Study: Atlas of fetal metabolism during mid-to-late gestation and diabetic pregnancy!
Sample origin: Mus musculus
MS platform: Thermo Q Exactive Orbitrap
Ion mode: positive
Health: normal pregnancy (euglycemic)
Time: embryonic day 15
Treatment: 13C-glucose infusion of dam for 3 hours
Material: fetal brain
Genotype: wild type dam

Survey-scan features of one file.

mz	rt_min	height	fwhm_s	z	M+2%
146.117	12.41	8.9e3	146	-	-
147.106	12.46	2.1e5	23	-	-
147.064	12.46	2.0e5	33	1	-
490.163	12.46	1.7e5	26	1	-
147.107	12.46	1.6e5	26	-	-
191.102	12.46	1.6e5	26	1	-
212.061	12.46	1.4e5	40	1	-
84.081	12.46	1.2e5	20	-	-
212.177	12.46	1.1e5	20	-	-
147.104	12.46	8.5e4	26	-	-
212.010	12.46	7.9e4	17	-	-
129.102	12.46	7.7e4	26	-	-
687.108	12.46	5.4e4	26	1	-
204.134	12.46	3.7e4	23	-	-
492.138	12.46	3.5e4	26	-	-
321.917	12.46	3.5e4	16	-	-
262.049	12.46	2.3e4	23	-	-
833.208	12.46	2.2e4	16	-	-
621.317	12.46	1.8e4	23	-	-
636.254	12.46	1.7e4	23	-	-
186.123	12.46	1.7e4	63	-	-
112.076	12.46	1.6e4	33	-	-
957.329	12.46	1.6e4	13	-	-
114.055	12.46	1.3e4	125	-	-
491.150	12.46	1.3e4	20	-	-
73.065	12.46	1.2e4	256	-	-
173.128	12.46	1.1e4	503	-	-
171.088	12.46	1.0e4	46	-	-
187.096	12.46	9.8e3	150	-	-
307.050	12.46	8.4e3	30	-	-
150.076	12.46	8.4e3	149	-	-
81.017	12.46	7.9e3	27	-	-
147.106	12.51	2.1e5	30	-	-
339.102	12.51	1.8e5	20	1	-
789.249	12.51	1.5e5	13	1	11
212.130	12.51	1.2e5	27	-	-
276.070	12.51	1.1e5	20	1	-
194.044	12.51	7.2e4	23	-	-
286.055	12.51	6.5e4	23	-	-
147.120	12.51	6.3e4	30	-	-
147.126	12.51	5.5e4	17	-	-
147.102	12.51	5.2e4	26	-	-
258.060	12.51	5.1e4	23	-	-
679.267	12.51	5.1e4	20	-	-
986.193	12.51	4.4e4	16	1	-
681.098	12.51	4.1e4	16	-	-
811.224	12.51	3.8e4	16	1	-
216.631	12.51	3.6e4	23	-	-
326.089	12.51	3.6e4	23	-	-
506.127	12.51	3.4e4	26	-	-
73.902	12.51	3.1e4	13	-	-
367.133	12.51	3.1e4	16	-	-
385.243	12.51	2.5e4	26	-	-
316.161	12.51	2.1e4	37	-	-
80.518	12.51	2.0e4	16	-	-
240.049	12.51	1.6e4	13	-	-
703.078	12.51	1.4e4	16	-	-
327.092	12.51	1.4e4	20	-	-
101.107	12.51	1.3e4	23	-	-
827.195	12.51	1.2e4	16	-	-
439.209	12.51	1.2e4	16	-	-
652.232	12.51	1.1e4	13	-	-
153.127	12.51	1.1e4	163	-	-
353.206	12.51	1.0e4	23	-	-
138.066	12.51	1.0e4	36	-	-
253.179	12.51	8.5e3	102	-	-
142.122	12.51	8.3e3	61	-	-
91.054	12.51	8.2e3	33	-	-
300.200	12.51	6.5e3	41	-	-
425.138	12.57	1.8e5	16	1	-
213.094	12.57	8.1e4	73	-	-
147.162	12.57	7.7e4	23	-	-
492.181	12.57	6.2e4	16	-	-
385.071	12.57	5.8e4	29	1	-
353.117	12.57	5.8e4	20	-	-
212.055	12.57	5.8e4	30	-	-
322.095	12.57	5.4e4	23	-	-
533.162	12.57	5.2e4	20	-	-
571.118	12.57	3.9e4	20	-	-
147.076	12.57	3.2e4	46	-	-
177.102	12.57	2.8e4	40	-	-
147.098	12.57	2.8e4	26	-	-
876.209	12.57	1.6e4	16	-	-
432.254	12.57	1.4e4	23	-	-
468.242	12.57	1.3e4	111	-	-
166.049	12.57	1.3e4	42	-	-
129.066	12.57	1.2e4	34	-	-
262.143	12.57	1.1e4	340	-	-
217.081	12.57	1.1e4	107	-	-
215.163	12.57	9.1e3	201	-	-
150.026	12.57	9.1e3	77	-	-
151.086	12.57	8.7e3	239	-	-
147.066	12.62	2.0e5	26	1	-
147.130	12.62	1.4e5	16	-	-
174.123	12.62	5.7e4	26	-	-
229.154	12.62	3.8e4	33	-	-
401.048	12.62	3.7e4	29	-	-
322.133	12.62	3.4e4	19	-	-
382.199	12.62	3.0e4	26	-	-
130.050	12.62	2.5e4	39	-	-
